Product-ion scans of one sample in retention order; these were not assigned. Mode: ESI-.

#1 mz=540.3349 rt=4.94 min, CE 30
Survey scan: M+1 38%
51.0748: 1 / 60.0365: 3 / 61.9847: 1 / 135.0808: 1 / 147.9912: 1 / 197.2230: 5 / 237.0810: 1 / 304.2004: 1 / 304.2356: 1 / 341.8836: 1 / 540.3345: 100

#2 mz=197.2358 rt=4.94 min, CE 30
73.0062: 84 / 87.7676: 100 / 150.4113: 98 / 170.2107: 92

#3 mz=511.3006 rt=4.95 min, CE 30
61.9868: 100 / 117.8639: 2 / 152.9036: 2 / 304.2056: 4 / 322.9745: 2 / 378.0692: 2 / 448.3053: 28 / 511.2937: 4

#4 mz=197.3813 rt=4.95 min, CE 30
56.6207: 100 / 57.2805: 88 / 85.7141: 84 / 102.1676: 86

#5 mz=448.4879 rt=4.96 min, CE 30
74.0231: 100 / 112.0730: 3 / 197.2038: 3 / 402.2999: 3 / 404.3157: 8

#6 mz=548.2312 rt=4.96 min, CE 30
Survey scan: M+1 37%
59.9026: 4 / 72.9914: 5 / 99.9241: 11 / 100.9034: 9 / 100.9320: 8 / 115.9194: 43 / 116.9277: 5 / 154.9275: 5 / 156.9222: 18 / 182.8028: 5 / 254.2635: 5 / 270.9039: 5 / 296.0786: 5 / 530.2194: 32 / 548.2301: 100

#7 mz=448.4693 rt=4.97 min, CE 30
74.0231: 100 / 112.0731: 3 / 402.2988: 4 / 404.3156: 9

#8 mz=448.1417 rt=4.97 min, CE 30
74.0231: 100 / 112.0730: 3 / 402.2991: 4 / 404.3152: 9

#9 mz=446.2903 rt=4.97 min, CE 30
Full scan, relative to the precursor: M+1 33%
74.0232: 44 / 125.0000: 1 / 197.8172: 6 / 304.2131: 1 / 402.3007: 2 / 446.2895: 100

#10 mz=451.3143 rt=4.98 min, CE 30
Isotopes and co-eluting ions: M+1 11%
74.0231: 31 / 75.0264: 5 / 76.0276: 5 / 405.3126: 1 / 407.3229: 2 / 451.3143: 100

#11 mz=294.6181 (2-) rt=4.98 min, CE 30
73.6530: 1 / 79.9557: 33 / 118.7208: 1 / 136.4738: 1 / 137.3111: 1 / 149.0593: 8 / 165.0543: 2 / 229.0165: 15 / 294.6182: 100 / 318.1741: 1 / 360.2200: 38 / 361.2224: 2

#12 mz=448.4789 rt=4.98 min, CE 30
74.0231: 100 / 112.0732: 3 / 402.3017: 4 / 404.3154: 8

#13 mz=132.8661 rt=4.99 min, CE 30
53.7938: 2 / 54.3695: 2 / 57.0439: 2 / 66.3423: 2 / 75.0371: 2 / 103.2246: 2 / 116.1748: 2 / 132.8662: 100

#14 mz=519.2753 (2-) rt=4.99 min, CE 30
79.9557: 6 / 197.3289: 7 / 229.0164: 4 / 294.6182: 100 / 295.1194: 16 / 360.2191: 10

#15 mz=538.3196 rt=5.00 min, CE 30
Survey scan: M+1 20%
53.5772: 1 / 57.3229: 1 / 59.8127: 4 / 106.3411: 1 / 199.5308: 2 / 225.9551: 1 / 233.4656: 1 / 292.3589: 1 / 538.3188: 100

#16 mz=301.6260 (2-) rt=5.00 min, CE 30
79.9557: 50 / 156.9517: 1 / 163.0745: 2 / 224.9133: 1 / 301.6261: 100 / 305.9985: 1 / 334.0699: 1 / 336.3797: 1 / 360.2207: 44 / 361.2185: 2 / 449.7263: 1 / 523.2972: 2

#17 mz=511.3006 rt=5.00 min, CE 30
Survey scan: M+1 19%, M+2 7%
61.9868: 100 / 304.2079: 3 / 360.2224: 3 / 361.2222: 2 / 448.3074: 22

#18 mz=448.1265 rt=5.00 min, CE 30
74.0231: 100 / 112.0731: 4 / 386.3048: 3 / 402.3004: 3 / 404.3155: 7

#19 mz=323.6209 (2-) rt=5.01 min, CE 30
96.9584: 6 / 293.6106: 100 / 294.1121: 18 / 323.6208: 20

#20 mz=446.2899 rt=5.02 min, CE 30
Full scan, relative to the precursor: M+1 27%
66.0497: 1 / 74.0231: 36 / 144.8483: 1 / 197.1755: 7 / 297.3592: 1 / 297.7290: 1 / 304.2103: 1 / 384.2896: 3 / 391.3675: 1 / 446.2895: 100

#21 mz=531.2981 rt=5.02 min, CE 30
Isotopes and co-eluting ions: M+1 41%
59.0326: 3 / 84.0937: 1 / 96.9580: 1 / 244.7887: 1 / 267.8962: 1 / 464.0984: 1 / 531.2978: 100

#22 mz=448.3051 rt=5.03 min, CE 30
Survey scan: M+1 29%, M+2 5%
74.0231: 50 / 112.0729: 1 / 386.3056: 2 / 402.3002: 1 / 404.3158: 3 / 448.3051: 100

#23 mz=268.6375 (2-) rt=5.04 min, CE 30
51.3554: 3 / 56.7448: 4 / 74.0232: 75 / 151.2706: 4 / 186.7041: 4 / 201.6161: 7 / 228.4701: 4 / 268.6373: 100 / 279.3698: 4 / 287.7794: 4 / 336.6790: 4 / 350.6541: 4 / 463.2519: 51 / 464.2549: 5 / 492.4779: 4 / 514.0341: 5 / 517.7588: 4

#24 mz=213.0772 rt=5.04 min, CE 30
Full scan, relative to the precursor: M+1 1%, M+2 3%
63.9610: 5 / 64.9687: 14 / 93.0523: 1 / 107.8668: 1 / 147.0997: 4 / 149.1152: 9 / 213.0769: 100

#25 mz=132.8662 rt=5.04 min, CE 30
50.9258: 1 / 52.0510: 1 / 53.0656: 1 / 55.9785: 1 / 64.9817: 1 / 67.9838: 1 / 68.0809: 1 / 72.9733: 1 / 73.9182: 1 / 77.0469: 1 / 81.1071: 1 / 81.9856: 1 / 97.9307: 1 / 100.9772: 1 / 101.9423: 1 / 106.9238: 1 / 107.9030: 1 / 112.9107: 1 / 115.0030: 1 / 116.0474: 1 / 116.1264: 1 / 132.8662: 100

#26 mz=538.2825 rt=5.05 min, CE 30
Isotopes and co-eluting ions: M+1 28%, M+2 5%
74.0229: 3 / 96.9584: 11 / 139.0647: 1 / 197.2298: 8 / 197.2523: 3 / 304.2193: 2 / 347.0033: 1 / 396.3280: 1 / 440.3113: 2 / 478.8074: 1 / 494.2904: 7 / 538.2812: 100

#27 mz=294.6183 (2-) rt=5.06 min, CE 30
64.0816: 1 / 79.9557: 27 / 84.5848: 1 / 93.7988: 1 / 131.9749: 1 / 149.0591: 6 / 165.0538: 2 / 177.3338: 1 / 197.3997: 6 / 229.0162: 14 / 294.6183: 100 / 360.2204: 37

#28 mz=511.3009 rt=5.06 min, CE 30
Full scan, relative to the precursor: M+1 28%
56.0279: 3 / 61.9868: 100 / 360.2219: 3 / 361.2263: 3 / 448.3034: 6 / 511.2939: 33

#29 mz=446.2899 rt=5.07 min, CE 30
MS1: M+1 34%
74.0231: 39 / 133.8361: 1 / 384.2907: 1 / 446.2896: 100

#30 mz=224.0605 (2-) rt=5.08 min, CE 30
53.9231: 2 / 56.8356: 2 / 59.2657: 2 / 61.7559: 2 / 66.3538: 2 / 69.4122: 2 / 96.9585: 50 / 100.0023: 14 / 109.5769: 2 / 117.6321: 2 / 123.0432: 3 / 124.3814: 2 / 194.8723: 2 / 224.0604: 100 / 284.1698: 2 / 351.1623: 34 / 352.1669: 3 / 405.7788: 2

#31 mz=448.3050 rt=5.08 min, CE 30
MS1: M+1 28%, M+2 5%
74.0231: 25 / 112.0729: 1 / 112.0830: 1 / 386.3024: 1 / 402.2984: 1 / 404.3159: 1 / 448.3051: 100

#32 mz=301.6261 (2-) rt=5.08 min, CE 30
58.8830: 1 / 78.5848: 1 / 79.9557: 50 / 102.2621: 1 / 163.0746: 2 / 192.7681: 1 / 197.3801: 4 / 197.4025: 6 / 216.9984: 1 / 243.0322: 2 / 244.2256: 1 / 268.3106: 1 / 301.6260: 100 / 360.2198: 43 / 361.2234: 2 / 523.2953: 2

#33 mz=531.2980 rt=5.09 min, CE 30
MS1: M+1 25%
59.0327: 2 / 75.0623: 1 / 96.9586: 2 / 111.0255: 2 / 208.9053: 2 / 531.2979: 100

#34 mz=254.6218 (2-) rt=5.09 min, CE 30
74.0231: 100 / 96.9585: 43 / 197.4140: 4 / 254.6219: 76 / 393.2112: 3 / 435.2195: 48 / 436.2204: 8

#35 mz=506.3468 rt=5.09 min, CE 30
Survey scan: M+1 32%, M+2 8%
74.0232: 8 / 442.3304: 1 / 444.3457: 3 / 506.3466: 100

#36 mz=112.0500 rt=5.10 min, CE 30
56.6273: 1 / 62.8036: 1 / 93.7637: 2 / 112.0500: 100

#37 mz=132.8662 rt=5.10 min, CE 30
55.9077: 1 / 62.1515: 1 / 78.2061: 1 / 87.0720: 1 / 132.8662: 100

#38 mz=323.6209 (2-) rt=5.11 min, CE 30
96.9584: 7 / 197.2575: 4 / 293.6105: 100 / 294.1124: 16 / 323.6209: 18

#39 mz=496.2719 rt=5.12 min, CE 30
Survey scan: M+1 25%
116.1215: 1 / 120.9063: 1 / 373.8791: 1 / 496.2719: 100

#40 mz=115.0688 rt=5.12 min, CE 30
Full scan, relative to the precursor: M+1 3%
51.5512: 1 / 60.5042: 2 / 61.9714: 2 / 76.8503: 2 / 80.3448: 2 / 115.0688: 100

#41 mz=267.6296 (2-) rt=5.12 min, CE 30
58.9631: 4 / 74.0232: 74 / 124.4245: 4 / 189.2664: 4 / 200.1430: 8 / 200.1602: 5 / 215.3631: 4 / 267.6296: 100 / 407.9879: 5 / 461.2360: 45 / 462.2454: 5 / 525.4309: 5 / 529.9103: 5

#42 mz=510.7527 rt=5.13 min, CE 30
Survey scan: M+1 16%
74.0231: 5 / 96.9585: 100 / 430.2945: 6 / 431.2998: 2

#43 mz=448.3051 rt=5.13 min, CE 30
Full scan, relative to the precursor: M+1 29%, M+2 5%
74.0231: 41 / 112.0731: 1 / 386.3043: 2 / 402.2988: 1 / 404.3148: 2 / 448.3051: 100

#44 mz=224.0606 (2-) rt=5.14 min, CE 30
50.0209: 2 / 96.9585: 54 / 100.0022: 14 / 108.0439: 7 / 123.0433: 7 / 195.2798: 1 / 224.0606: 100 / 351.1631: 30 / 352.1652: 2

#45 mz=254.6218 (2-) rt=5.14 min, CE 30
74.0231: 100 / 96.9585: 44 / 197.4242: 2 / 254.6219: 74 / 393.2101: 2 / 435.2195: 43 / 436.2237: 8

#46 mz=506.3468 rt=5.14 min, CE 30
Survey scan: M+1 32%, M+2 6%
74.0231: 9 / 442.3312: 1 / 444.3465: 3 / 506.3466: 100

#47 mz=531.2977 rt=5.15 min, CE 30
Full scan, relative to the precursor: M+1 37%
59.0327: 3 / 148.8509: 2 / 241.0092: 2 / 369.8197: 2 / 531.2977: 100

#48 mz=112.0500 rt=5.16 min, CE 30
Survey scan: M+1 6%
54.9343: 1 / 56.0664: 1 / 56.0765: 1 / 56.9894: 1 / 62.9048: 1 / 63.0556: 1 / 63.0889: 1 / 66.8957: 1 / 68.0001: 1 / 69.0077: 1 / 69.0219: 1 / 70.0881: 1 / 74.9797: 1 / 82.9440: 1 / 97.9748: 1 / 105.9638: 1 / 112.0500: 100

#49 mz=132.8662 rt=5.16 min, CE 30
76.4489: 2 / 89.2746: 1 / 96.2459: 2 / 108.5691: 1 / 129.0172: 1 / 132.8662: 100

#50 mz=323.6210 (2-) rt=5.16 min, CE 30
96.9586: 10 / 199.1503: 3 / 199.1702: 3 / 293.6106: 100 / 294.1119: 14 / 323.6214: 19 / 490.2588: 3

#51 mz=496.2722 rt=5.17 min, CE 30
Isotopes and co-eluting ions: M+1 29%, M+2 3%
124.0641: 1 / 124.0757: 1 / 496.2722: 100

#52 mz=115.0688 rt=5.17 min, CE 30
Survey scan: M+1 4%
52.9054: 2 / 73.1049: 2 / 101.0504: 2 / 107.9245: 3 / 115.0688: 100

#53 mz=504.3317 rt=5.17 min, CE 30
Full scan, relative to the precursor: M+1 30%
56.0363: 3 / 56.0390: 1 / 74.0231: 33 / 109.9830: 1 / 398.1048: 1 / 504.3316: 100

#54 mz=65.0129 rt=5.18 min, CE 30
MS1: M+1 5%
52.9236: 1 / 65.0129: 100

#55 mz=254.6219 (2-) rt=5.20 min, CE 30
62.3493: 3 / 68.7346: 3 / 73.5640: 3 / 74.0231: 100 / 95.4194: 4 / 96.9583: 40 / 99.8284: 3 / 186.8322: 3 / 200.4499: 7 / 254.6221: 79 / 321.8979: 3 / 361.3488: 3 / 435.2192: 51 / 436.2213: 6

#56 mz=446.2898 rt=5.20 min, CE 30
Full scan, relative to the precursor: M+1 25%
74.0232: 46 / 384.2892: 1 / 446.2895: 100

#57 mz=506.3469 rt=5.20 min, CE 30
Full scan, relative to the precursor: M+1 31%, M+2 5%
74.0230: 8 / 444.3523: 2 / 506.3466: 100

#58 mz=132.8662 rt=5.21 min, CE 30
132.8662: 100

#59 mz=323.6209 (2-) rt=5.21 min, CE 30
96.9585: 14 / 199.1560: 5 / 293.5822: 2 / 293.6108: 100 / 294.1122: 16 / 323.6209: 21 / 490.2634: 5

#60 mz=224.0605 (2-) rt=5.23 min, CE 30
96.9585: 84 / 195.0413: 2 / 224.0605: 100 / 351.1626: 27

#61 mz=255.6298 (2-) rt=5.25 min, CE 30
54.8745: 2 / 71.3441: 2 / 74.0231: 79 / 96.9585: 11 / 116.7447: 2 / 130.0395: 2 / 201.6116: 3 / 219.8446: 15 / 223.9903: 2 / 255.6297: 100 / 263.0284: 2 / 436.2216: 4 / 437.2344: 39 / 438.2378: 5

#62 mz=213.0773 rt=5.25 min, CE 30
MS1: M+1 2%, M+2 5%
63.9607: 5 / 64.9687: 15 / 93.0522: 1 / 134.1777: 1 / 142.0040: 1 / 147.0990: 5 / 149.1145: 9 / 175.1930: 1 / 177.9001: 2 / 194.7882: 1 / 197.9910: 2 / 213.0768: 100

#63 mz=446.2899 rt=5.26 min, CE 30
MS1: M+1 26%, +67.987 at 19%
53.0350: 2 / 74.0231: 54 / 446.2897: 100

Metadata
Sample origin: Homo sapiens
MS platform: Thermo Q Exactive Plus Orbitrap
Time: time point 12
Material: jejunum lumen supernatant
Method: HILIC, negative mode
Sample: factor: Time point 12
Study: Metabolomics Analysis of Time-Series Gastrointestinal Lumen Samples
